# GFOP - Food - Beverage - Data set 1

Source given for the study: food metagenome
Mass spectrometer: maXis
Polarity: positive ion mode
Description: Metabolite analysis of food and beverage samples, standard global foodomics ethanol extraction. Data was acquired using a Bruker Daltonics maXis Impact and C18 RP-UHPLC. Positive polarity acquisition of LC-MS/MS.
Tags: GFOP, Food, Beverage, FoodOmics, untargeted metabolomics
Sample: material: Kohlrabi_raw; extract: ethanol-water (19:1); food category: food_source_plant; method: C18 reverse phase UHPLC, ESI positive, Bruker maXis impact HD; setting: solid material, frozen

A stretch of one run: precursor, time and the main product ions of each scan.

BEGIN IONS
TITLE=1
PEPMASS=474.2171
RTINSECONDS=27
86.0969 35
116.0679 2
127.0367 4
130.0489 13
132.1011 100
133.0595 6
133.1032 5
134.0439 4
136.0612 2
147.0755 4
180.0618 2
209.0464 3
END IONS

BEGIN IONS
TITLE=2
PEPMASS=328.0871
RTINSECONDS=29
85.0294 9
97.0284 7
109.0263 3
115.0455 6
115.0876 4
116.0694 5
118.0316 100
127.0353 4
146.0600 27
147.0607 17
148.0256 9
148.0704 3
166.0361 5
194.0427 3
END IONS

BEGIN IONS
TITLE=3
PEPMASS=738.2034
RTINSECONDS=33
118.0314 19
120.0806 24
121.0842 3
145.0474 5
148.0235 27
166.0348 69
166.0856 100
167.0359 6
167.0888 10
168.0323 5
310.0764 10
311.0822 3
328.0880 29
329.0891 4
END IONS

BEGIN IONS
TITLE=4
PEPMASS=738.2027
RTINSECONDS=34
118.0321 21
119.0336 3
120.0800 24
145.0471 6
148.0251 30
150.0217 2
166.0348 63
166.0856 100
167.0376 3
167.0898 10
168.0315 6
310.0762 13
328.0887 24
329.0910 4
END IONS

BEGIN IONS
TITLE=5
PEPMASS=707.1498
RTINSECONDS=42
122.0095 18
130.0499 19
177.0325 25
208.0093 20
225.0351 81
226.0392 11
227.0324 7
279.0463 21
280.0525 4
291.0424 4
337.0503 4
354.0789 100
355.0804 12
356.0749 6
END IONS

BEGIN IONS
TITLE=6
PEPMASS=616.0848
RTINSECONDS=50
127.0402 5
128.0535 13
130.0679 13
132.0472 100
133.0502 8
134.0439 4
145.0494 7
162.0408 8
178.0332 5
194.0124 4
212.0221 6
374.0742 8
540.0041 8
558.0080 5
END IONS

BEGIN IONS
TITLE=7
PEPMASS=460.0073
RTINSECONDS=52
98.9755 43
116.9849 42
134.9960 16
158.9956 52
162.0411 17
177.0071 73
185.0414 25
192.9831 21
244.0333 49
262.0415 100
280.0498 46
332.9637 81
350.9726 33
364.0858 99
END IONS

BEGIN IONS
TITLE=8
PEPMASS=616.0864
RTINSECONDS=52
127.0386 5
128.0514 12
130.0674 15
132.0473 100
133.0492 7
134.0437 4
145.0494 6
162.0397 11
178.0340 4
212.0224 8
374.0724 7
477.9869 4
540.0063 8
558.0150 3
END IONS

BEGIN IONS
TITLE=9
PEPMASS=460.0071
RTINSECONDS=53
98.9754 32
116.9859 33
158.9975 77
177.0064 76
185.0419 27
192.9818 20
195.0182 15
219.0226 16
244.0314 38
262.0410 94
280.0500 40
332.9613 48
350.9702 29
364.0842 100
END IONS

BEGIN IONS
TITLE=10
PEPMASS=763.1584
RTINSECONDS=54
85.0285 5
114.0368 13
127.0391 11
130.0598 6
132.0474 39
145.0485 8
147.0309 5
162.0411 37
180.0507 100
182.0474 10
314.9444 5
324.0931 29
325.0998 6
342.1026 19
END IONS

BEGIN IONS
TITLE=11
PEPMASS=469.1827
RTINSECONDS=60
130.0645 3
132.0804 3
142.9354 2
144.0782 4
146.0590 34
147.0626 4
159.0931 2
188.0707 100
189.0735 14
205.0966 17
206.0996 3
207.0614 2
287.0750 4
345.1328 1
END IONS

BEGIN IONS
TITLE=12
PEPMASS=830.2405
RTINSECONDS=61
130.0647 3
132.0461 4
146.0576 3
162.0425 4
180.0498 20
182.0474 3
188.0695 70
189.0739 14
205.0970 100
206.1002 13
342.1060 8
622.0306 43
623.0334 38
624.0309 7
END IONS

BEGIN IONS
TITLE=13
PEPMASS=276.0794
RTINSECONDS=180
92.0498 37
108.0441 55
110.0606 5
122.0724 7
124.0866 100
125.0716 4
156.0110 49
156.0643 4
162.0370 9
186.0311 9
187.0321 6
197.0950 4
204.0425 57
213.1136 17
END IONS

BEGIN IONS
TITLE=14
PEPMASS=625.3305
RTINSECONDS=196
331.9539 2
338.1458 3
393.9726 2
413.9782 2
415.9739 2
451.2290 2
455.9863 2
475.9932 3
477.9879 4
540.0073 11
541.0073 2
558.0168 3
622.0293 100
623.0326 24
END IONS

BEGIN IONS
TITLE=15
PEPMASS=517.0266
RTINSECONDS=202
98.9759 17
130.0644 63
145.0494 18
160.0750 100
161.0807 22
177.0076 14
177.0548 23
185.0428 14
219.0155 18
237.0261 19
316.9833 13
360.9826 12
390.0876 20
421.1026 19
END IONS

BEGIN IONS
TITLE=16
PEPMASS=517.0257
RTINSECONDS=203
130.0641 56
145.0536 18
158.9956 12
160.0755 100
161.0795 14
177.0065 10
177.0537 21
185.0436 12
217.0137 14
219.0182 16
237.0262 29
289.0520 10
390.0849 15
421.1053 24
END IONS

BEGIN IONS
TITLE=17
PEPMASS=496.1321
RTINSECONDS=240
117.9781 11
130.0652 64
131.0686 8
136.0733 12
145.0622 8
174.9996 9
199.0699 20
221.0055 100
222.0054 10
223.0020 9
233.0590 9
245.0578 8
292.0418 14
367.0728 15
END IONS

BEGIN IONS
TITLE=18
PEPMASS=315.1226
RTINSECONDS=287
105.0315 15
149.0595 56
150.0612 6
315.1199 100
END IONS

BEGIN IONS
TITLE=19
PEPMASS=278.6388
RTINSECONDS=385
104.1082 35
124.9984 66
131.0000 13
136.9269 23
149.0093 14
154.9452 13
162.9463 16
172.9503 20
180.9576 17
184.0721 100
190.9618 23
198.9678 21
216.9778 22
240.0967 21
END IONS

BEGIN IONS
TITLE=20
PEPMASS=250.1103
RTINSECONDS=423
105.0697 5
118.9210 27
136.9312 95
154.9415 100
164.9630 15
172.9524 99
182.9732 20
190.9623 98
200.9849 41
208.9756 7
218.9943 76
228.9787 6
237.0031 9
246.9862 11
END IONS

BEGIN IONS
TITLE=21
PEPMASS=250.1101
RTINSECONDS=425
81.0705 6
95.0869 6
118.9215 13
133.0662 11
136.9310 75
154.9412 100
164.9628 9
172.9525 81
182.9727 20
190.9623 79
200.9842 32
208.9753 8
218.9941 65
246.9892 12
END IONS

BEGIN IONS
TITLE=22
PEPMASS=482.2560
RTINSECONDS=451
81.0718 3
95.0854 3
109.1022 7
127.0150 4
133.1001 4
148.9972 36
183.0406 4
201.0544 5
223.0324 3
263.2411 4
337.2106 4
337.2742 100
338.2779 21
359.2576 3
END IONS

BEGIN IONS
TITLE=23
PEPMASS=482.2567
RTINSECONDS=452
81.0710 7
95.0872 7
119.0843 5
127.0145 9
133.1003 5
148.9969 44
155.0096 12
182.9751 5
183.0404 14
201.0535 5
223.0339 5
263.2359 5
337.2739 100
338.2777 19
END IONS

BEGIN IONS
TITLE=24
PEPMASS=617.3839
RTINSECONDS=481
121.1012 10
139.1109 13
393.9724 15
413.9786 9
415.9698 10
455.9878 11
475.9957 12
477.9929 17
479.3766 8
491.3744 100
492.3770 32
493.3795 9
540.0076 64
558.0158 19
END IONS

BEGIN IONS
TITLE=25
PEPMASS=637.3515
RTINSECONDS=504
109.1046 5
148.9980 36
167.0057 5
465.2444 6
489.3595 15
495.4077 17
496.4108 5
511.3417 100
512.3435 32
513.3522 6
529.3487 6
539.3981 5
567.2781 7
637.3502 46
END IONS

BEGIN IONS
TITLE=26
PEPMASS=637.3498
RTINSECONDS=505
109.1023 9
148.9978 30
313.2730 6
465.2306 7
489.3625 9
495.4066 23
496.4131 10
511.3418 100
512.3435 38
513.3466 7
529.3530 10
539.3822 8
567.2778 6
637.3528 55
END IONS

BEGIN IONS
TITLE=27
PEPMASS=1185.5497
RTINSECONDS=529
591.2705 1
593.2786 100
594.2819 43
595.2827 10
END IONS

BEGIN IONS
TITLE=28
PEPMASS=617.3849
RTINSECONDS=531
109.1014 21
155.1063 8
173.1164 9
183.0417 9
229.1444 8
263.2387 8
455.9883 7
475.9947 8
477.9903 13
491.3761 100
492.3805 33
539.2464 13
540.0076 33
558.0176 14
END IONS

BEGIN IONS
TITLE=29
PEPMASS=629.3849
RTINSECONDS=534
93.0698 4
121.1031 12
139.1118 9
149.0913 4
167.1061 5
183.0404 7
241.1459 9
263.2400 14
337.2770 7
491.3754 5
501.3642 5
503.3769 100
504.3789 38
505.3847 10
END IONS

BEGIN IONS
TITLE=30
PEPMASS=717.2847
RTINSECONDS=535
273.1870 4
467.3736 5
503.3815 4
529.3493 7
595.2972 20
596.2988 12
624.3030 4
638.3152 8
657.2644 7
661.3478 5
715.4290 4
717.2828 100
END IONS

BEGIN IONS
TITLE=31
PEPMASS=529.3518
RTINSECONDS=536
195.0995 14
335.2590 7
526.3491 5
529.3525 100
END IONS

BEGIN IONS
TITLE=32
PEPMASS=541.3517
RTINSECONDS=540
207.1019 21
263.1258 12
357.0681 4
541.3517 100
END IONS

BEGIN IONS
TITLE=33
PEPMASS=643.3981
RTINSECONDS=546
95.0867 9
121.1015 9
149.1340 10
183.0423 11
241.1814 10
263.2369 9
303.1465 9
335.2197 9
337.2756 13
517.3944 30
518.3909 10
521.4230 100
522.4302 11
641.4387 84
END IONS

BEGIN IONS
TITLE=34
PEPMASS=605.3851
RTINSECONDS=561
93.0703 3
95.0860 4
121.1015 16
139.1120 6
149.0964 4
167.1051 3
183.0430 11
239.2377 12
241.1450 8
313.2729 13
467.3713 5
479.3755 100
480.3795 34
481.3798 6
END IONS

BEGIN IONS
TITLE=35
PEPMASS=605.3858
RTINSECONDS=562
83.0857 4
95.0862 5
121.1014 12
139.1118 6
155.0118 3
183.0431 8
239.2367 9
241.1463 7
313.2739 8
467.3802 4
479.3753 100
480.3790 32
481.3840 4
603.3640 6
END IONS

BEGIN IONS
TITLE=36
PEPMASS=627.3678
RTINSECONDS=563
148.9971 23
371.1312 6
443.2569 8
479.3751 8
501.3570 100
502.3600 33
503.3866 6
519.3688 11
520.3721 7
585.4128 16
624.0350 67
625.0349 12
625.4134 6
627.3691 60
END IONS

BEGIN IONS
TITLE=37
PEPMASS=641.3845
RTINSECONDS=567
148.9976 29
493.3974 11
515.3741 100
516.3768 36
517.3861 15
519.4130 16
533.3876 12
560.2783 39
561.2863 8
588.2753 11
620.2966 31
638.3086 51
639.3110 18
641.3823 97
END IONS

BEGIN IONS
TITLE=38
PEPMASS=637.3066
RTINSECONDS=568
493.3933 17
511.4034 9
515.3715 25
549.2898 8
559.2740 99
560.2788 41
561.2823 7
578.2914 7
587.2684 26
588.2745 14
619.2964 89
620.3007 37
621.2983 8
637.3072 100
END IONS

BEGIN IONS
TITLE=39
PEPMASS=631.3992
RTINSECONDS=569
93.0731 5
97.1043 5
109.1028 5
121.1024 13
139.1126 10
183.0449 5
241.1445 9
265.2531 13
339.2899 7
493.3866 5
505.3903 100
506.3980 27
507.4007 6
559.2764 8
END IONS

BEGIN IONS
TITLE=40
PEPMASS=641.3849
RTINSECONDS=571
95.0852 8
109.1031 8
148.9981 36
493.3939 13
512.4083 8
513.3592 8
515.3745 100
516.3765 37
517.3812 11
519.4090 72
520.4080 10
593.3874 11
594.3922 8
641.3845 81
END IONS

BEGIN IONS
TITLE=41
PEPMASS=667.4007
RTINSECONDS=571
148.9979 37
335.2209 11
387.1587 7
519.4044 14
541.3915 100
542.3949 32
543.4088 31
544.4035 7
545.4258 8
559.4000 9
664.9492 6
665.3831 6
665.4253 6
667.3985 78
END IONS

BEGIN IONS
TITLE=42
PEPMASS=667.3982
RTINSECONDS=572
148.9985 41
333.2020 21
335.2198 32
387.1599 13
391.2513 17
519.4050 17
520.4293 16
541.3896 96
542.3943 44
543.4012 52
544.4078 18
545.4211 18
664.4457 14
667.4037 100
END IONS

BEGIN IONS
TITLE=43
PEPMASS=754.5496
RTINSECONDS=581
151.1135 4
184.0732 13
261.2206 5
335.2614 8
489.3580 7
529.3891 9
611.4690 5
613.4767 5
615.4987 4
625.4463 4
627.4691 7
629.4571 4
631.5090 4
754.5467 100
END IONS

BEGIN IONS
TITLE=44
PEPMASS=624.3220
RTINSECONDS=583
460.2290 2
461.2369 2
533.2603 2
561.2915 23
562.2944 10
563.2976 2
593.2825 4
594.2859 2
621.3131 100
622.0333 5
622.3163 50
624.3217 1
END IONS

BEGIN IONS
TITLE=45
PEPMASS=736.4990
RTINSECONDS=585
121.1011 5
135.1178 5
261.2225 7
262.2542 5
280.2680 6
304.2631 5
335.2611 7
552.5010 5
553.5084 10
554.5124 4
571.5170 4
595.4762 100
596.4814 43
597.4868 9
END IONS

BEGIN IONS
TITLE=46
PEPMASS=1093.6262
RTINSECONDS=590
561.2910 2
621.3123 100
622.0355 2
622.3165 34
623.3173 11
624.3192 1
END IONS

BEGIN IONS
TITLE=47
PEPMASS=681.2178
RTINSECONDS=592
494.1547 8
520.1325 70
521.1415 24
522.1360 28
523.1404 7
555.4488 19
557.4225 7
622.2051 84
623.2076 42
624.2037 38
625.2084 9
649.1948 7
678.5024 6
681.2189 100
END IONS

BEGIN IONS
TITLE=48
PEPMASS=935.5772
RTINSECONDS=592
147.0754 2
311.2622 3
353.2674 2
657.3553 3
681.3496 4
682.3683 2
773.5303 2
935.5767 100
END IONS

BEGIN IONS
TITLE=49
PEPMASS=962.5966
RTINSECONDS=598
337.2711 1
338.2815 1
681.3497 6
682.3538 3
683.3666 4
684.3659 2
799.5409 1
800.5420 1
962.5948 100
END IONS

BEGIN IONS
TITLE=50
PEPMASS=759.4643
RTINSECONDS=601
148.9981 87
184.0745 23
277.1801 16
593.4635 18
615.4424 84
616.4485 35
633.4539 100
634.4562 49
741.4524 87
742.4550 48
756.5073 16
757.0101 17
757.5212 49
759.4623 60
END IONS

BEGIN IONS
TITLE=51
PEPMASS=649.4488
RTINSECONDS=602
315.1957 25
316.1971 6
317.2003 1
335.2581 2
337.1076 1
371.2223 11
372.2234 2
520.4206 1
521.3852 2
521.4208 1
523.4405 1
527.3751 1
647.4785 1
649.4492 100
END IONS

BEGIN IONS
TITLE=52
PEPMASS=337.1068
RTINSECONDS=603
81.0695 25
88.0770 100
337.1071 37
END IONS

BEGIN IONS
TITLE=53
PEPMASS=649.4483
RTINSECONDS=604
81.0698 1
313.2741 1
315.1949 24
316.1978 6
335.2641 2
338.1091 2
371.2206 7
372.2203 2
520.4094 5
521.4055 3
523.4413 2
647.4312 2
647.4734 3
649.4482 100
END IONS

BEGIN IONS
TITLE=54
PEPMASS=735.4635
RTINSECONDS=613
121.1019 9
133.1014 5
147.1174 5
219.1759 29
275.2018 24
304.2646 5
335.2610 8
337.2747 5
349.2418 6
597.4923 100
598.4957 31
609.4551 74
610.4581 33
611.4579 9
END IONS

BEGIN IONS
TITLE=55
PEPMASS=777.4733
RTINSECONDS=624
148.9977 72
184.0750 100
563.3769 30
633.4523 38
649.3557 28
649.4553 36
651.4643 52
652.4716 29
653.4811 28
689.3847 51
690.3873 24
774.5270 60
775.5353 31
777.4693 35
END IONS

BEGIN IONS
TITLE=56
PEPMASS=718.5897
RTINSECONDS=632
183.0429 7
241.1963 8
259.2063 15
266.2864 6
284.2954 5
315.2357 7
337.2768 13
538.5240 26
539.4491 7
539.5270 14
556.5333 8
595.4765 100
596.4792 29
597.4815 6
END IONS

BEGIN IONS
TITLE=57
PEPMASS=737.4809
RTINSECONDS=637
135.1161 7
179.1431 8
183.0408 7
259.2076 6
275.2010 6
277.2178 24
304.2658 15
335.2605 11
351.2560 6
593.4579 9
594.4635 6
611.4720 100
612.4739 45
613.4715 9
END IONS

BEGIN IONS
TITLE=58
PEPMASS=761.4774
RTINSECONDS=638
148.9973 39
183.0450 6
575.5062 20
576.5099 10
617.4587 26
618.4636 9
633.4526 100
634.4579 42
635.4680 38
636.4706 15
743.4677 29
744.4698 15
759.4617 61
761.4736 28
END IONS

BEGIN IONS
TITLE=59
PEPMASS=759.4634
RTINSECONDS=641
148.9982 26
339.2944 6
575.5056 17
595.4728 5
617.4571 14
631.5690 6
633.4534 100
634.4583 39
635.4642 19
636.4746 7
743.4666 12
756.4734 9
757.5052 6
759.4629 56
END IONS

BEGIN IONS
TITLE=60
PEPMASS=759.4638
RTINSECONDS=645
148.9988 19
575.5037 16
576.5123 7
630.4816 6
631.4973 7
631.5729 7
633.4557 100
634.4583 46
635.4671 15
743.4617 9
756.4866 9
757.0037 6
757.4888 5
759.4631 72
END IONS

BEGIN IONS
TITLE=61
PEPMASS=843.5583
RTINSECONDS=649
87.0465 3
200.1228 3
262.2538 3
280.2633 3
337.2790 4
649.4150 4
660.5990 10
661.6017 5
678.6058 4
679.6181 4
707.4567 3
765.5005 3
821.0684 3
843.5596 100
END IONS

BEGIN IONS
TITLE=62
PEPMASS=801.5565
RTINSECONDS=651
335.2619 2
339.2913 1
362.2714 1
519.2975 8
520.3000 3
521.3106 3
523.3304 5
524.3331 2
597.4901 1
613.4857 1
674.5410 4
675.5453 1
799.4880 4
801.5561 100
END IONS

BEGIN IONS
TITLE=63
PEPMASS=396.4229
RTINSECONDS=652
88.0764 1
95.0850 1
102.0934 1
172.1711 12
173.1748 2
200.2026 5
201.2048 1
228.2335 4
229.2348 1
242.2482 1
256.2667 3
284.2947 3
326.3509 1
396.4233 100
END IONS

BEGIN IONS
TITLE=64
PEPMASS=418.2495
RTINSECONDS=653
109.0997 6
150.0661 19
151.0770 100
152.0808 17
191.1067 13
334.3565 5
336.3287 6
364.3604 5
416.3683 24
END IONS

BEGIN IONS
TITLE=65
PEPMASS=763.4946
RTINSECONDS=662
148.9988 50
575.5109 31
619.4753 44
620.4806 20
634.4605 21
635.4678 100
636.4725 41
637.4844 60
638.4857 28
745.4844 56
746.4831 30
760.4741 12
761.4778 41
763.4916 40
END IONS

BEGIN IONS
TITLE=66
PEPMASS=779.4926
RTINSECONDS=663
148.9978 45
183.0439 29
184.0750 100
315.2335 17
317.2510 36
373.2751 32
635.4701 27
651.5008 54
652.4962 26
653.4814 37
655.4934 24
691.4039 28
777.4767 38
779.4892 22
END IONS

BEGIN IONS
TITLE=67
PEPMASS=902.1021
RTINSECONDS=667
200.1243 2
229.1434 3
417.2509 4
475.2954 4
533.3345 3
591.3698 3
649.4247 3
707.4594 4
765.5048 2
881.5875 2
899.1367 2
899.6287 3
900.1236 3
902.1059 100
END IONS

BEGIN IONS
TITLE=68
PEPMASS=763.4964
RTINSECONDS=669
148.9985 34
483.2526 6
575.5106 11
619.4745 22
620.4783 6
621.4905 8
635.4705 100
636.4741 46
637.4890 34
638.4885 12
745.4868 23
746.4869 13
761.4812 60
763.4927 26
END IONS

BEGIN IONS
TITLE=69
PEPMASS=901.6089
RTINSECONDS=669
87.0456 5
175.1337 2
258.1664 3
475.2971 4
533.3345 3
649.4199 4
707.4633 4
708.4680 2
765.5025 2
823.5526 3
881.5848 2
899.1295 3
899.6265 5
901.6058 100
END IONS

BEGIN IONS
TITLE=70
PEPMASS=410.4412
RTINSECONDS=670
158.1571 10
410.4402 100
END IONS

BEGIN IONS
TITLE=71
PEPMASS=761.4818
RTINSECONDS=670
148.9985 31
164.0098 6
575.5100 7
576.5172 6
597.4900 6
619.4796 14
620.4851 7
633.4515 8
635.4704 100
636.4762 44
637.4836 27
745.4843 22
759.4637 11
761.4797 58
END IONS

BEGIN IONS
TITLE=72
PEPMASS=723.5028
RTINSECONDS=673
148.9997 16
259.2071 15
315.2366 8
333.2497 6
339.2926 10
541.4659 8
575.5123 7
595.4761 40
596.4833 16
597.4918 100
598.4937 36
599.4995 10
721.4795 6
723.4987 17
END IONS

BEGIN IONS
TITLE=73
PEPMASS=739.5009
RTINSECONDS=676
148.9994 23
277.2191 21
337.2776 10
593.4620 20
594.4658 8
595.4802 13
599.5132 20
611.4724 26
612.4789 11
613.4908 100
614.4951 39
719.4718 27
720.4753 12
737.4830 20
END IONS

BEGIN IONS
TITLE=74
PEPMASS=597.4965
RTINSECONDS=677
81.0718 10
95.0873 31
109.1039 10
119.0857 11
121.1028 21
131.0869 11
133.1051 15
135.1181 12
145.1024 9
147.1190 12
149.1349 10
161.1341 17
263.2415 9
597.4962 100
END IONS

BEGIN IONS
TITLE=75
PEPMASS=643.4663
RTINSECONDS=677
95.0866 10
123.1184 5
147.1191 16
183.0440 5
201.1506 5
257.1730 5
263.2413 6
337.2741 5
515.3872 8
517.3976 6
519.4113 100
520.4126 17
521.4279 5
641.3922 7
END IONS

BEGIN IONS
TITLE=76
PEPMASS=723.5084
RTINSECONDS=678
149.1338 8
161.1353 8
183.0429 10
259.2101 16
261.2250 13
315.2360 11
335.2645 14
339.2953 17
595.4816 100
596.4849 40
597.4962 82
598.5011 38
599.5081 23
600.5132 8
END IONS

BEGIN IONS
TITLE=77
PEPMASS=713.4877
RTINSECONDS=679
183.0445 10
219.1770 20
275.2049 31
276.2081 10
277.2192 7
313.2792 21
569.4631 8
573.5008 12
587.4766 100
588.4810 42
589.4886 41
590.4958 11
597.4943 9
619.4828 11
END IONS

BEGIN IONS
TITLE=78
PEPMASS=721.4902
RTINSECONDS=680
107.0866 5
121.1029 9
135.1178 10
149.1340 5
183.0440 9
261.2244 16
317.2508 5
335.2623 18
336.2661 4
595.4799 100
596.4836 46
597.4929 21
598.4995 7
599.5092 7
END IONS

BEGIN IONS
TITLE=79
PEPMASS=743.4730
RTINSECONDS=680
148.9992 100
167.0098 9
279.2352 11
465.2428 17
595.4801 30
596.4837 16
597.4915 10
614.4927 24
615.5061 55
616.5086 24
617.4628 84
618.4672 39
619.4720 7
743.4723 82
END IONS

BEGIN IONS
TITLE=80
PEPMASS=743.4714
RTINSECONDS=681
121.1034 9
148.9993 100
167.0097 10
465.2426 19
595.4770 33
596.4821 17
597.4891 12
614.4927 13
615.5049 40
616.5087 18
617.4626 83
618.4639 42
619.4681 8
743.4706 96
END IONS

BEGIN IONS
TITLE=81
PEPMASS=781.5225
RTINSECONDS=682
95.0871 3
109.1024 2
121.1027 4
135.1179 4
149.1328 2
183.0438 5
184.0753 17
261.2251 8
317.2516 4
335.2623 9
595.4789 100
596.4826 40
597.4845 8
653.5211 4
END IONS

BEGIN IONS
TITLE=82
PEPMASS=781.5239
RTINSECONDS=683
107.0857 2
109.1021 2
121.1028 5
135.1182 4
149.1343 2
183.0432 5
184.0746 13
261.2234 7
317.2509 4
335.2605 7
595.4798 100
596.4825 39
597.4872 9
653.5189 3
END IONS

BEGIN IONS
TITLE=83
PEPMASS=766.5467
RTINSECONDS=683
121.1010 6
135.1208 4
148.9990 9
183.0452 8
261.2254 6
335.2635 17
595.4803 100
596.4854 42
597.4849 10
637.4875 16
638.4913 8
645.5200 5
763.4952 10
764.5066 6
END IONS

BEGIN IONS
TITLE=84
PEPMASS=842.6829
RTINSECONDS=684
123.0928 18
124.0881 100
125.0832 34
262.2568 8
280.2670 14
298.2765 6
595.4794 95
596.4825 41
597.4832 6
644.6008 9
662.6145 46
663.6208 24
680.6262 28
681.6315 16
END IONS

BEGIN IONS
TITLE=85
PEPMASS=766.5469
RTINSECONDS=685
135.1195 5
148.9962 4
183.0435 7
261.2247 5
335.2611 23
336.2623 4
595.4799 100
596.4832 47
597.4818 7
637.4898 10
638.4870 4
639.4966 4
763.4994 7
764.5036 5
END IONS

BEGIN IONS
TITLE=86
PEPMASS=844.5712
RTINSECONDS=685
123.0931 12
124.0881 100
125.0844 34
262.2570 10
280.2673 18
298.2757 13
595.4796 78
596.4816 32
597.4860 8
644.6069 9
662.6177 59
663.6204 24
680.6271 37
681.6325 13
END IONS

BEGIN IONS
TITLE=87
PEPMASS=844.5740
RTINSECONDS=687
123.0934 16
124.0881 100
125.0832 47
262.2550 14
280.2662 21
298.2777 12
335.2639 10
595.4791 89
596.4836 42
644.6060 10
662.6165 62
663.6180 24
680.6266 31
681.6310 20
END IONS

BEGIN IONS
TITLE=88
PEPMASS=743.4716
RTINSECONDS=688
121.1023 5
148.9988 100
167.0094 9
465.2431 18
466.2455 4
595.4796 31
596.4836 14
597.4885 5
615.5052 5
617.4612 83
618.4652 39
619.4694 7
635.4723 4
743.4718 82
END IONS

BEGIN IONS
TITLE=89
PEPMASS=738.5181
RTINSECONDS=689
121.1026 7
148.9991 89
167.0074 8
261.2254 6
465.2416 15
595.4794 100
596.4827 32
597.4910 8
611.4745 12
613.4885 8
615.5023 11
617.4621 100
618.4664 10
635.4739 7
END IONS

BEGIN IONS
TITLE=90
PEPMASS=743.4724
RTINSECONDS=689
121.1018 4
135.1182 4
148.9990 100
167.0096 8
465.2452 18
466.2469 4
595.4796 30
596.4836 13
597.4871 4
617.4622 83
618.4662 35
619.4677 8
635.4745 5
743.4722 82
END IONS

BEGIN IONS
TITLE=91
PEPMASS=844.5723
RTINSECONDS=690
123.0936 18
124.0881 100
125.0841 30
126.0850 3
183.0447 2
261.2229 4
280.2669 3
335.2575 4
595.4801 73
596.4838 40
597.4851 7
662.6193 7
663.6198 4
680.6260 4
END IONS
